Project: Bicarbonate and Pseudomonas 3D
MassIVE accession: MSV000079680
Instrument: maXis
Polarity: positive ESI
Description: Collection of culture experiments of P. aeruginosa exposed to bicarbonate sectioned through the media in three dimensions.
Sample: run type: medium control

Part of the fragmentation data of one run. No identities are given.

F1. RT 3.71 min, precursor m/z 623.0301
#m/z  I
308.898  74
371.899  56
388.824  64
392.958  60
446.767  65
446.898  83
478.730  58
486.591  68
495.032  74
539.918  81
546.455  77
571.731  63
598.122  62
598.175  59
606.283  56
620.317  69
620.678  68
623.022  100

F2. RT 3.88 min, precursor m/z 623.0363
#m/z  I
176.075  77
195.114  74
231.106  84
251.163  74
281.028  75
357.219  81
374.129  78
392.418  99
396.833  82
414.827  74
419.191  78
439.858  100
455.978  92
474.191  96
476.004  77
477.999  74
540.016  85
558.021  82

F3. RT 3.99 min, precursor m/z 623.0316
#m/z  I
195.130  53
225.121  45
233.164  52
310.924  41
351.969  57
370.826  41
372.244  43
374.002  44
394.895  41
404.012  42
454.815  50
478.978  50
518.319  44
526.287  44
558.387  42
560.921  62
620.767  61
623.027  100

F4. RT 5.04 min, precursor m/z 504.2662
#m/z  I
142.950  10
227.063  9
265.138  12
291.124  8
295.119  10
301.132  11
306.826  11
339.021  9
348.122  12
383.063  10
399.668  9
442.257  9
459.158  10
464.210  9
468.235  9
477.217  9
486.243  9
504.263  100

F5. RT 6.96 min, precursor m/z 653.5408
#m/z  I
161.134  14
170.974  14
186.998  13
225.178  13
281.162  14
299.266  14
337.261  16
338.265  100
339.227  17
339.270  42
340.231  16
345.989  14
356.250  18
368.319  15
369.167  14
387.206  15
429.147  13
503.292  14

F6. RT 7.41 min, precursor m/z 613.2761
#m/z  I
164.928  7
262.739  8
289.208  9
301.143  30
302.145  8
306.997  7
333.208  11
333.243  9
335.125  100
335.218  18
336.127  32
336.166  9
337.203  8
337.228  14
357.197  9
425.395  9
509.129  7
527.310  7

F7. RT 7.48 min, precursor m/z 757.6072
#m/z  I
123.116  6
180.088  6
184.072  47
185.067  6
301.141  7
327.321  6
341.304  8
389.325  7
390.298  100
391.240  6
391.296  19
392.317  6
395.236  7
431.188  7
435.262  6
477.209  7
546.348  8
609.237  5

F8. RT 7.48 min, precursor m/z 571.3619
#m/z  I
51.023  7
149.024  100
150.028  8
167.032  5
205.085  32
206.088  9
245.074  5
247.211  6
279.159  31
291.124  6
291.228  8
292.234  5
293.206  25
293.247  6
300.243  6
301.141  68
302.143  13
448.285  5

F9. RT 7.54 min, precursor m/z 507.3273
#m/z  I
130.037  12
142.955  11
171.067  14
199.040  16
224.885  13
225.076  11
237.004  14
277.216  12
287.048  12
301.140  13
321.232  16
324.067  15
409.295  12
414.232  12
422.224  13
429.320  13
441.940  12
507.329  100

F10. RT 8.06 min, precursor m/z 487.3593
#m/z  I
124.998  12
134.071  11
135.014  11
135.084  13
141.164  11
143.077  14
210.179  10
220.100  13
245.183  11
279.192  14
289.171  10
291.192  10
301.091  11
333.714  10
358.268  12
372.117  11
413.933  13
487.362  100

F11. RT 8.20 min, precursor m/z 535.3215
#m/z  I
67.946  10
111.073  14
125.065  9
132.104  9
157.045  10
209.114  10
223.074  9
247.232  10
251.157  10
252.269  18
256.080  9
264.268  100
277.211  10
282.285  11
321.244  9
343.222  8
474.308  9
535.319  67

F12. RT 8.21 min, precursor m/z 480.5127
#m/z  I
102.094  12
108.054  11
148.065  13
174.926  11
180.894  13
193.092  14
194.041  11
228.241  11
238.107  11
252.915  11
258.081  11
264.022  11
277.802  12
283.309  10
284.300  15
433.233  15
478.312  19
480.512  100

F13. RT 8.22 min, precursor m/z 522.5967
#m/z  I
139.084  15
142.948  13
184.071  11
193.106  11
203.093  17
207.132  13
238.076  15
239.237  12
264.267  29
270.316  20
353.132  12
403.227  15
404.248  15
406.721  13
476.362  13
484.230  12
502.414  13
522.595  100

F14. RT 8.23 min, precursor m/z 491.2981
#m/z  I
98.987  11
138.104  18
191.997  12
193.023  13
207.095  12
232.963  13
263.722  12
271.127  12
291.185  13
295.167  13
327.238  12
361.224  13
405.196  14
413.302  13
443.345  13
458.817  13
488.365  12
491.298  100

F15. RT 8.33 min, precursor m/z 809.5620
#m/z  I
111.046  13
135.875  14
146.981  34
156.187  18
182.154  14
184.073  63
208.006  14
286.285  13
309.185  16
311.293  14
323.675  14
341.314  28
369.282  14
375.261  13
393.144  14
551.501  19
623.927  13
809.564  100

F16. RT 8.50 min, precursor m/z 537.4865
#m/z  I
85.069  16
85.907  17
109.103  16
123.114  17
180.969  16
211.270  16
240.786  15
247.132  15
250.216  15
252.268  37
253.269  14
264.268  100
264.326  16
265.268  34
282.277  30
283.279  15
350.265  15
368.309  16

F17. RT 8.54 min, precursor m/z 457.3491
#m/z  I
79.061  19
101.071  20
107.087  16
109.119  19
148.089  16
155.088  19
174.147  18
184.079  26
185.882  17
217.141  16
313.228  17
349.310  17
355.238  17
384.898  20
438.408  18
454.495  30
455.341  18
457.349  100

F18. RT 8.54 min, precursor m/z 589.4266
#m/z  I
129.058  14
172.112  13
186.088  16
202.988  12
211.062  14
216.119  16
279.159  14
291.189  12
297.182  15
306.259  21
311.093  13
319.261  26
334.244  14
353.265  17
367.271  14
370.176  12
493.247  12
589.430  100

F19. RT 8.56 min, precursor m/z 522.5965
#m/z  I
85.104  9
110.905  7
124.089  8
187.156  8
205.129  8
235.172  7
252.286  8
264.271  9
279.156  7
352.352  8
359.274  9
370.337  8
381.960  7
383.352  15
467.008  9
480.511  9
520.490  8
522.597  100

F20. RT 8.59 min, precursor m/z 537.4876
#m/z  I
82.062  15
89.064  15
107.081  14
109.103  16
133.087  16
136.037  14
162.087  17
211.088  14
236.240  20
252.272  24
264.270  100
265.273  47
270.290  21
270.313  16
282.281  57
327.236  15
493.288  17
535.323  15

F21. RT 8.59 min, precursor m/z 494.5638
#m/z  I
111.997  15
132.106  14
137.071  15
161.134  12
177.018  13
184.073  12
197.224  12
211.025  14
216.070  21
225.085  15
228.105  13
254.242  13
271.278  13
283.176  13
298.308  13
359.026  14
430.347  14
494.571  100

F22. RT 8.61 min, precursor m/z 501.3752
#m/z  I
143.982  8
160.955  10
161.003  10
175.108  10
184.082  9
203.136  8
272.162  9
292.816  10
311.247  11
337.158  11
337.253  8
341.174  10
407.155  11
450.198  9
456.445  10
459.352  12
499.292  14
501.378  100

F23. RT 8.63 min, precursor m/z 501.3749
#m/z  I
175.103  11
193.125  10
197.054  15
226.142  11
238.085  10
265.080  10
275.026  11
303.123  10
305.210  13
307.098  12
313.182  16
348.167  11
400.131  10
401.220  12
442.316  14
461.295  14
479.112  14
501.378  100

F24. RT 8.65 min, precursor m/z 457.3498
#m/z  I
85.101  7
91.054  8
98.098  8
133.097  12
157.095  7
171.039  8
174.152  9
198.227  8
226.254  9
233.224  7
245.242  8
285.874  8
314.288  9
319.267  9
319.933  7
321.240  7
352.359  9
457.349  100

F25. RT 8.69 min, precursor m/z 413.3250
#m/z  I
79.052  8
86.097  7
95.088  8
101.069  7
104.066  10
125.001  10
154.942  9
159.026  9
231.095  8
243.229  9
255.203  9
284.082  9
291.206  8
333.275  9
337.852  9
348.289  9
383.414  8
413.324  100

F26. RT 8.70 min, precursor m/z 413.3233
#m/z  I
84.078  9
109.100  9
115.078  9
121.105  9
125.058  10
147.092  10
170.074  12
172.148  9
184.070  8
215.186  8
261.028  9
295.215  8
299.256  8
325.060  11
341.137  10
359.119  8
410.469  10
413.323  100

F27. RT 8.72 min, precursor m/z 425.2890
#m/z  I
79.056  10
81.069  10
124.087  9
135.116  8
139.922  9
171.026  9
177.086  8
195.067  11
205.195  10
232.172  11
241.088  9
287.159  8
309.251  9
324.326  51
325.329  9
326.310  13
367.214  9
425.287  100

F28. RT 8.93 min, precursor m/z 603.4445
#m/z  I
196.139  12
203.099  15
207.997  11
211.241  12
263.161  13
264.273  12
301.146  19
304.259  12
307.184  15
322.254  21
333.266  13
398.073  12
413.286  14
433.332  13
449.296  14
514.777  13
517.293  13
603.441  100

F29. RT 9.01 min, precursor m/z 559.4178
#m/z  I
86.099  12
101.070  11
124.040  9
143.977  10
161.005  9
213.158  9
264.268  9
273.226  11
286.251  9
320.695  10
338.196  9
357.067  11
391.395  9
397.368  10
498.733  11
517.326  10
557.395  13
559.419  100

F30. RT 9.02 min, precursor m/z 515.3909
#m/z  I
84.060  10
106.051  10
128.046  8
130.089  11
140.094  9
143.089  8
154.139  9
169.046  10
205.155  8
243.170  9
254.153  9
281.115  9
281.152  9
293.841  9
306.159  9
394.737  11
513.575  10
515.389  100

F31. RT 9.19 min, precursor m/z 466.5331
#m/z  I
97.098  15
101.069  14
114.957  14
125.069  13
136.121  12
163.070  13
181.122  12
199.071  13
200.056  16
220.130  11
328.264  15
335.263  12
340.066  13
418.351  14
420.270  11
421.285  12
451.426  12
466.534  100

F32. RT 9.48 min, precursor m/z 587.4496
#m/z  I
135.111  14
176.003  13
184.889  11
215.060  12
255.206  14
256.261  11
261.082  12
277.176  17
305.217  12
311.310  12
343.181  11
347.288  11
348.252  11
360.333  11
528.520  11
544.357  11
585.376  11
587.450  100

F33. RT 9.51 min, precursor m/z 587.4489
#m/z  I
83.088  12
124.082  9
158.070  10
176.114  10
185.146  9
266.019  11
273.176  9
279.285  9
283.275  10
286.224  10
289.184  9
292.231  9
323.120  10
361.322  9
503.310  10
542.434  9
585.463  18
587.451  100

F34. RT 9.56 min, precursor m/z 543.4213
#m/z  I
128.140  14
133.103  13
149.134  12
159.117  13
184.081  16
220.130  12
221.125  12
231.174  13
235.205  13
235.239  14
239.120  12
248.139  15
251.205  12
289.225  14
352.841  13
399.069  12
541.634  14
543.418  100

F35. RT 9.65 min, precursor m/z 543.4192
#m/z  I
95.085  13
121.065  10
128.111  11
143.079  12
204.040  14
263.163  11
265.265  15
272.286  11
287.130  12
338.282  11
381.240  12
496.350  11
505.859  11
532.612  11
541.262  14
541.339  11
541.402  17
543.419  100

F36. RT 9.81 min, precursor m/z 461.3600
#m/z  I
110.082  15
120.083  14
124.089  14
147.121  14
197.121  15
225.100  14
236.139  16
249.073  15
295.147  14
305.245  16
314.993  15
331.221  16
401.300  14
415.317  15
415.423  17
417.293  20
417.329  18
461.359  100

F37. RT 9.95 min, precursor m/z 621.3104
#m/z  I
121.065  27
199.144  22
205.043  21
215.141  44
223.052  99
224.055  52
241.068  23
271.205  83
279.115  74
280.115  28
335.178  53
453.127  74
454.126  22
509.182  100
510.188  48
617.475  21
619.439  31
621.314  32

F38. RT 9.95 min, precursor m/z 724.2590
#m/z  I
101.071  13
146.982  8
184.073  14
224.016  5
537.489  7
542.492  16
543.501  11
581.367  5
581.542  4
666.482  28
667.201  6
667.491  10
683.233  100
684.236  56
685.232  61
686.233  21
687.239  7
724.259  7

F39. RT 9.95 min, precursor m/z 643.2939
#m/z  I
87.044  11
146.962  11
147.111  10
152.080  10
222.917  10
226.187  11
235.138  13
249.142  10
251.167  10
264.268  14
279.232  13
312.293  10
335.183  10
391.356  11
457.439  11
495.382  10
511.180  15
643.293  100

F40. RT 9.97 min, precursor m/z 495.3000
#m/z  I
101.072  8
125.092  4
133.096  5
135.114  5
147.116  5
167.108  5
192.149  5
203.088  5
212.810  5
242.284  4
252.160  4
271.326  5
338.905  4
387.324  5
393.297  4
493.304  7
493.341  5
495.300  100

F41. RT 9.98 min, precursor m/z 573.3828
#m/z  I
95.087  11
101.070  100
102.068  9
107.046  9
124.093  11
177.116  11
178.149  12
180.139  10
233.128  11
247.129  10
266.169  10
286.783  9
290.176  9
293.208  13
393.305  10
406.089  12
571.467  12
571.508  12

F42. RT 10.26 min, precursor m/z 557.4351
#m/z  I
124.093  13
125.094  11
143.084  11
257.229  16
282.278  12
288.110  12
302.158  14
305.248  12
308.259  12
319.255  16
343.247  12
356.408  12
445.390  11
513.438  13
554.359  15
554.567  17
555.419  11
557.438  100

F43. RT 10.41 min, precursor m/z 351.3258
#m/z  I
81.072  18
82.069  16
91.052  16
97.061  15
102.094  21
121.105  17
124.076  15
124.996  17
127.007  15
133.104  18
151.146  15
200.206  16
228.225  17
284.295  100
293.272  16
349.184  28
349.231  15
349.314  22

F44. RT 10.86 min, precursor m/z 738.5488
#m/z  I
147.063  8
184.074  25
185.078  8
263.242  6
420.234  6
439.220  7
549.508  6
597.500  8
601.526  11
606.425  6
618.991  7
683.454  7
695.464  8
734.591  8
735.542  7
735.579  11
736.605  6
738.548  100

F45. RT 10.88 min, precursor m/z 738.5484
#m/z  I
101.073  9
147.003  8
164.007  9
166.097  8
176.117  8
184.073  34
187.017  8
214.157  8
248.026  8
255.241  8
434.227  8
583.372  7
601.520  10
667.429  9
734.569  8
735.512  11
736.958  8
738.550  100

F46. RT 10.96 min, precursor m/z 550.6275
#m/z  I
79.056  12
101.073  13
171.081  14
184.074  13
189.124  12
199.057  13
223.071  13
264.270  13
269.317  13
282.310  13
428.501  15
433.453  12
485.386  12
492.549  15
503.405  15
534.568  12
535.581  12
550.630  100

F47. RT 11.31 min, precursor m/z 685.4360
#m/z  I
101.071  11
139.117  14
167.098  12
167.144  14
221.086  11
221.122  12
251.157  11
319.319  11
358.076  13
365.073  13
414.172  15
423.234  11
429.349  14
482.180  11
483.373  12
683.431  26
683.516  15
685.438  100

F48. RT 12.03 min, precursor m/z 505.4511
#m/z  I
85.099  68
120.081  64
125.090  61
137.136  79
145.031  64
163.154  72
165.128  62
177.065  65
184.987  68
208.029  62
309.255  65
317.290  58
329.328  69
331.307  74
436.342  58
459.374  66
502.440  57
503.446  100

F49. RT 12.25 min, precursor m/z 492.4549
#m/z  I
96.925  57
131.087  68
147.116  62
148.084  62
225.187  56
235.068  62
242.256  51
242.284  86
270.239  100
270.329  54
298.283  48
298.967  54
372.171  56
405.338  83
422.240  62
452.486  76
469.355  48
489.441  59

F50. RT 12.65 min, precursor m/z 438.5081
#m/z  I
101.077  81
112.110  100
124.087  79
149.083  71
151.151  74
163.078  70
181.197  75
210.027  74
225.110  90
240.050  93
254.921  75
303.120  78
310.351  93
337.137  71
353.245  74
359.331  77
393.298  90
394.217  75

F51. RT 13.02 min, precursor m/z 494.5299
#m/z  I
132.987  6
149.128  5
158.971  5
196.078  6
200.200  5
218.170  5
242.244  13
242.276  5
243.247  5
256.272  6
268.309  5
270.282  7
275.798  5
290.297  5
408.463  5
429.044  5
492.281  5
494.528  100

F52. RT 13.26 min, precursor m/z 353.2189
#m/z  I
106.093  16
124.133  15
125.000  15
125.089  16
133.101  15
172.083  22
178.998  16
184.072  18
185.078  15
207.951  18
213.111  17
230.140  100
231.146  32
254.146  24
264.270  19
297.257  18
308.164  16
351.339  19

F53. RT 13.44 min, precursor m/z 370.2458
#m/z  I
106.085  29
107.058  11
124.086  100
125.088  24
148.083  11
158.921  11
170.891  10
185.046  10
189.113  10
192.948  10
247.044  13
255.285  10
268.264  20
286.873  12
287.850  10
292.353  12
313.189  10
368.345  10

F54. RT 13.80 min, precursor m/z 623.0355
#m/z  I
333.964  70
393.955  57
427.131  52
444.727  59
483.713  60
499.797  52
503.675  94
510.807  59
511.737  52
523.154  53
525.658  57
533.709  52
536.252  64
540.012  100
587.223  68
600.023  56
617.329  59
623.040  94
